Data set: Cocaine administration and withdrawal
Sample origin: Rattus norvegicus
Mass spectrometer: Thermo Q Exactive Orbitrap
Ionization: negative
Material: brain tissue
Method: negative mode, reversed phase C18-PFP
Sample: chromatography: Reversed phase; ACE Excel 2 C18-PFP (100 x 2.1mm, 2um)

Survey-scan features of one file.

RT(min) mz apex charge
4.97 314.4 6.5e3 -
4.98 474.7 4.2e4 1
4.98 369.0 2.2e4 -
4.98 400.4 1.4e4 -
4.98 918.0 1.0e4 1
4.98 359.2 1.0e4 -
4.98 382.2 1.0e4 -
4.98 982.1 7.9e3 -
4.98 356.5 7.5e3 -
4.98 989.5 6.6e3 -
4.99 497.2 4.5e4 1
4.99 536.3 2.9e4 1
4.99 519.2 2.3e4 1
4.99 248.2 2.2e4 1
4.99 602.2 1.2e4 1
4.99 277.2 1.1e4 -
4.99 880.5 9.8e3 -
4.99 476.4 9.5e3 -
4.99 386.4 7.2e3 -
4.99 531.4 7.1e3 -
4.99 703.8 6.8e3 -
4.99 802.6 6.8e3 -
4.99 584.6 6.1e3 -
4.99 267.2 4.1e4 -
4.99 195.1 3.5e4 -
4.99 325.3 1.2e4 -
4.99 486.3 1.0e4 -
4.99 433.4 7.1e3 -
4.99 931.4 7.0e3 -
4.99 831.7 6.9e3 -
5.00 464.4 3.2e4 1
5.00 343.4 2.3e4 -
5.00 368.3 8.7e3 -
5.01 490.4 1.2e4 -
5.01 505.2 1.2e4 -
5.01 966.7 8.1e3 -
5.01 927.9 7.2e3 -
5.01 841.3 7.1e3 -
5.01 947.4 6.7e3 -
5.01 927.0 6.4e3 -
5.01 960.6 6.1e3 -
5.01 239.1 3.3e4 -
5.01 257.2 3.2e4 -
5.01 943.4 2.7e4 1
5.01 539.0 2.4e4 1
5.01 429.4 2.3e4 1
5.01 921.2 2.3e4 1
5.01 292.1 2.3e4 -
5.01 859.4 2.0e4 -
5.01 453.0 1.8e4 -
5.01 575.0 1.6e4 -
5.01 596.8 1.5e4 1
5.01 334.3 1.4e4 -
5.01 472.7 1.3e4 -
5.01 454.1 1.2e4 -
5.01 817.4 1.1e4 1
5.01 998.9 9.9e3 -
5.01 619.2 8.0e3 -
5.01 895.7 7.1e3 -
5.01 685.0 6.9e3 -
5.01 978.8 6.4e3 -
5.02 211.2 2.8e4 1
5.02 447.1 2.8e4 1
5.02 215.2 2.1e4 -
5.02 313.3 2.0e4 -
5.02 629.2 1.1e4 -
5.02 217.2 1.0e4 -
5.02 553.2 9.6e3 -
5.02 373.2 8.4e3 -
5.02 939.0 8.3e3 -
5.02 920.7 7.9e3 -
5.02 988.9 7.1e3 -
5.02 702.5 6.8e3 -
5.03 341.3 3.9e4 1
5.03 449.3 3.0e4 -
5.03 299.0 2.8e4 1
5.03 285.0 2.2e4 -
5.03 996.3 8.2e3 -
5.03 532.4 6.6e3 -
5.03 533.2 6.3e3 -
5.03 653.3 6.1e3 -
5.04 227.2 3.7e4 1
5.04 235.2 2.9e4 1
5.04 195.0 2.0e4 -
5.04 872.7 1.8e4 -
5.04 962.4 8.1e3 -
5.04 511.4 7.5e3 -
5.04 622.3 7.4e3 -
5.04 852.2 6.7e3 1
5.04 652.3 6.5e3 -
5.04 607.4 2.4e4 1
5.04 955.0 1.3e4 1
5.04 418.3 1.0e4 -
5.04 924.4 9.3e3 -
5.04 941.0 8.4e3 -
5.04 419.2 8.1e3 -
5.04 348.3 7.3e3 -
5.04 885.4 7.1e3 -
5.04 531.5 6.4e3 -
5.04 637.5 6.1e3 -
